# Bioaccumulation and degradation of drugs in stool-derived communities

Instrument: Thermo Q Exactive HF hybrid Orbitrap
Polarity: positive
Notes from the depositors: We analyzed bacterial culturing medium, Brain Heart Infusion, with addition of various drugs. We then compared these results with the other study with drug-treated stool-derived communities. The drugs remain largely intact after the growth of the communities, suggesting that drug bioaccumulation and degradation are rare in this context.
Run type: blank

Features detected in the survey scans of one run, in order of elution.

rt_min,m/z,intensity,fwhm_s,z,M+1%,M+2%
2.10,178.9909,2.8e4,3,-,-,-
2.10,213.9830,2.0e5,28,-,-,-
2.10,137.0250,5.7e4,21,-,-,-
2.10,213.1485,5.0e4,10,-,-,-
2.10,236.1130,4.3e4,3,-,-,-
2.10,179.1431,4.3e4,19,-,-,-
2.10,223.1693,4.1e4,10,-,-,-
2.10,197.1673,3.5e4,8,-,-,-
2.10,277.8603,3.4e4,5,-,-,-
2.10,158.9644,3.1e4,2,-,-,-
2.10,62.0436,3.0e4,3,-,-,-
2.10,198.1490,2.7e4,6,-,-,-
2.11,195.1381,4.7e4,40,-,-,-
2.11,182.9621,4.5e4,11,-,-,-
2.11,286.2488,3.3e4,10,-,-,-
2.12,60.0562,2.7e5,14,-,-,-
2.12,130.0977,5.8e4,16,-,-,-
2.12,351.0994,5.0e4,14,-,-,-
2.12,684.2029,4.8e4,21,-,-,-
2.12,163.1248,3.8e4,3,-,-,-
2.12,96.9221,3.8e4,3,-,-,-
2.12,144.1132,3.8e4,5,-,-,-
2.12,294.2068,2.5e4,3,-,-,-
2.12,196.0806,9.8e4,2,-,-,-
2.12,138.0663,8.6e4,8,-,-,-
2.12,174.0986,7.9e4,2,-,-,-
2.12,118.0689,4.0e4,2,-,-,-
2.12,190.0500,3.6e4,10,-,-,-
2.12,99.0807,3.5e4,3,-,-,-
2.13,359.1247,5.5e4,13,-,-,-
2.13,108.0739,4.7e4,29,-,-,-
2.13,87.0557,4.6e4,14,-,-,-
2.13,133.9271,4.1e4,19,-,-,-
2.13,212.0545,3.5e4,2,-,-,-
2.13,129.0911,2.8e4,3,-,-,-
2.14,216.1231,2.7e4,3,-,-,-
2.14,236.0733,4.0e4,4,-,-,-
2.14,99.0444,3.9e4,7,-,-,-
2.14,213.1848,3.8e4,4,-,-,-
2.14,102.0746,3.6e4,7,-,-,-
2.14,387.0582,3.6e4,6,-,-,-
2.14,272.2586,2.9e4,2,-,-,-
2.14,269.2474,2.7e4,3,-,-,-
2.15,137.0710,1.6e5,2,-,-,-
2.15,167.0129,1.5e5,16,-,-,-
2.15,218.1388,4.5e4,8,-,-,-
2.15,326.9201,2.7e4,4,-,-,-
2.16,443.4039,3.6e4,3,-,-,-
2.16,210.1489,3.0e4,6,-,-,-
2.17,117.1137,9.4e4,9,-,-,-
2.17,360.1807,4.4e4,37,-,-,-
2.17,212.1492,3.2e4,14,-,-,-
2.17,93.0703,3.0e4,4,-,-,-
2.17,178.1075,3.0e4,6,-,-,-
2.17,125.9864,1.2e5,29,-,-,-
2.17,163.1402,4.7e4,10,-,-,-
2.17,164.0788,3.8e4,3,-,-,-
2.17,231.1590,3.0e4,3,-,-,-
2.17,254.1400,2.7e4,2,-,-,-
2.17,159.1574,2.5e4,3,-,-,-
2.17,190.1438,2.5e4,3,-,-,-
2.18,128.0820,5.2e4,36,-,-,-
2.18,125.0843,3.9e4,3,-,-,-
2.18,184.1081,3.8e4,4,-,-,-
2.18,183.1380,3.6e4,7,-,-,-
2.18,157.0862,3.3e4,3,-,-,-
2.18,200.1282,3.1e4,5,-,-,-
2.18,152.0819,3.1e4,5,-,-,-
2.18,131.0816,2.5e4,3,-,-,-
2.18,140.9971,2.3e4,3,-,-,-
2.19,174.9534,2.6e5,28,-,-,-
2.19,76.0762,9.8e4,3,-,-,-
2.19,310.8552,4.7e4,22,-,-,-
2.19,266.2329,3.0e4,3,-,-,-
2.19,311.1853,2.7e4,4,-,-,-
2.19,69.0452,2.6e4,5,-,-,-
2.19,107.9671,4.3e4,7,-,-,-
2.19,156.0768,3.8e4,5,-,-,-
2.19,199.9881,3.3e4,4,-,-,-
2.19,142.9481,3.2e4,9,-,-,-
2.19,156.1019,2.8e4,3,-,-,-
2.19,260.9752,2.5e4,4,-,-,-
2.20,199.9173,5.2e4,15,-,-,-
2.21,83.0608,2.9e5,40,-,-,-
2.21,152.0567,6.2e4,8,-,-,-
2.21,239.1490,4.1e4,8,-,-,-
2.21,133.0795,3.9e4,16,-,-,-
2.21,336.3108,3.3e4,6,-,-,-
2.21,173.1173,3.2e4,5,-,-,-
2.21,385.0613,2.8e4,3,-,-,-
2.21,171.0766,2.7e4,3,-,-,-
2.21,143.9969,2.2e4,4,-,-,-
2.21,74.0605,2.5e5,2,-,-,-
2.21,163.1242,5.6e4,6,-,-,-
2.21,301.1411,5.5e4,11,-,-,-
2.21,254.9493,5.3e4,10,-,-,-
2.21,203.1262,3.9e4,8,-,-,-
2.21,246.2428,3.8e4,3,-,-,-
2.21,137.0962,2.7e4,3,-,-,-
2.21,116.0167,2.6e4,5,-,-,-
2.22,236.9387,9.8e4,12,-,-,-
2.22,277.9654,5.9e4,11,-,-,-
2.22,406.3293,4.4e4,5,-,-,-
2.22,206.0670,4.2e4,14,-,-,-
2.22,160.0229,4.1e4,6,-,-,-
2.22,122.0602,3.5e4,4,-,-,-
2.22,158.9644,3.1e4,5,-,-,-
2.22,208.1082,3.0e4,12,-,-,-
2.22,425.3629,2.8e4,4,-,-,-
2.23,168.0656,3.8e5,4,-,-,-
2.23,145.1084,8.7e4,6,-,-,-
2.23,185.1147,7.0e4,8,-,-,-
2.23,142.0976,6.9e4,17,-,-,-
2.23,182.9620,3.1e4,5,-,-,-
2.23,103.0869,2.9e4,3,-,-,-
2.23,148.1121,2.3e4,3,-,-,-
2.24,180.1019,4.0e5,3,-,-,-
2.24,214.1054,7.9e4,22,-,-,-
2.24,214.0703,7.7e4,9,-,-,-
2.24,226.1801,3.1e4,4,-,-,-
2.24,99.0444,3.1e4,4,-,-,-
2.24,133.1014,3.1e4,3,-,-,-
2.24,224.1858,2.2e4,3,-,-,-
2.24,129.0408,2.7e5,2,-,-,-
2.24,139.0727,1.2e5,2,-,-,-
2.24,77.0395,1.1e5,4,-,-,-
2.24,201.1347,4.6e4,3,-,-,-
2.24,93.0702,4.5e4,2,-,-,-
2.24,123.1170,3.8e4,15,-,-,-
2.24,214.1143,3.5e4,3,-,-,-
2.25,190.1227,5.8e4,26,-,-,-
2.25,566.5698,4.5e4,9,-,-,-
2.25,170.0273,3.9e4,21,-,-,-
2.25,100.0397,3.9e4,5,-,-,-
2.25,162.9071,3.9e4,5,-,-,-
2.25,251.8888,3.8e4,9,-,-,-
2.25,206.1177,3.8e4,2,-,-,-
2.25,218.1391,3.4e4,13,-,-,-
2.26,172.0969,3.6e4,12,-,-,-
2.26,150.1126,1.7e5,12,-,-,-
2.26,80.9483,1.5e5,5,-,-,-
2.26,191.8855,7.5e4,3,-,-,-
2.26,353.8299,6.6e4,2,-,-,-
2.26,215.0236,4.8e4,23,-,-,-
2.26,163.1413,4.4e4,5,-,-,-
2.26,355.8274,4.1e4,2,-,-,-
2.26,225.9595,3.5e4,2,-,-,-
2.26,256.1544,3.4e4,4,-,-,-
2.26,228.1231,2.6e4,5,-,-,-
2.26,79.9902,2.3e4,2,-,-,-
2.27,184.9331,2.2e5,3,-,-,-
2.27,186.9300,1.4e5,3,-,-,-
2.27,189.8884,1.4e5,3,-,-,-
2.27,100.0873,6.6e4,6,-,-,-
2.27,206.8206,6.4e4,2,-,-,-
2.27,156.9841,5.4e4,3,-,-,-
2.27,236.0734,3.9e4,5,-,-,-
2.27,241.1797,3.7e4,3,-,-,-
2.27,462.1468,3.6e4,4,-,-,-
2.27,213.1850,3.5e4,6,-,-,-
2.27,249.1850,3.4e4,7,-,-,-
2.27,432.2382,2.9e4,5,-,-,-
2.27,246.2428,2.8e4,5,-,-,-
2.27,216.1230,2.7e4,3,-,-,-
2.28,351.8329,5.6e4,2,-,-,-
2.28,229.9067,4.7e4,5,-,-,-
2.28,230.9151,4.3e4,2,-,-,-
2.28,166.1074,4.2e4,3,-,-,-
2.28,157.0861,3.8e4,7,-,-,-
2.28,60.0672,3.7e4,5,-,-,-
2.28,196.1847,3.6e4,18,-,-,-
2.28,150.0632,3.4e4,6,-,-,-
2.28,357.9831,7.4e4,2,-,-,-
2.29,254.0926,1.6e5,2,-,-,-
2.29,299.0181,1.1e5,2,-,-,-
2.29,232.1106,1.1e5,2,-,-,-
2.29,214.1452,9.7e4,15,-,-,-
2.29,304.0211,8.3e4,2,-,-,-
2.29,341.0512,7.8e4,2,-,-,-
2.29,248.0846,7.3e4,2,-,-,-
2.29,162.1075,5.9e4,2,-,-,-
2.29,531.1279,5.9e4,2,-,-,-
2.29,206.0893,3.4e4,11,-,-,-
2.29,237.1483,2.7e4,8,-,-,-
2.29,225.1485,2.6e4,7,-,-,-
2.30,419.2500,3.0e5,2,-,-,-
2.30,211.1263,2.7e5,2,-,-,-
2.30,150.0852,2.7e5,2,-,-,-
2.30,163.1158,2.2e5,2,-,-,-
2.30,509.1462,2.1e5,2,-,-,-
2.30,134.0904,1.6e5,2,-,-,-
2.30,122.0905,1.4e5,2,-,-,-
2.30,136.1060,1.4e5,2,-,-,-
2.30,208.1161,1.4e5,2,-,-,-
2.30,148.1060,1.3e5,2,-,-,-
2.30,77.0395,1.2e5,4,-,-,-
2.30,151.0916,1.1e5,2,-,-,-
2.30,139.0504,1.0e5,13,-,-,-
2.30,190.0834,9.5e4,2,-,-,-
2.30,137.1123,9.4e4,2,-,-,-
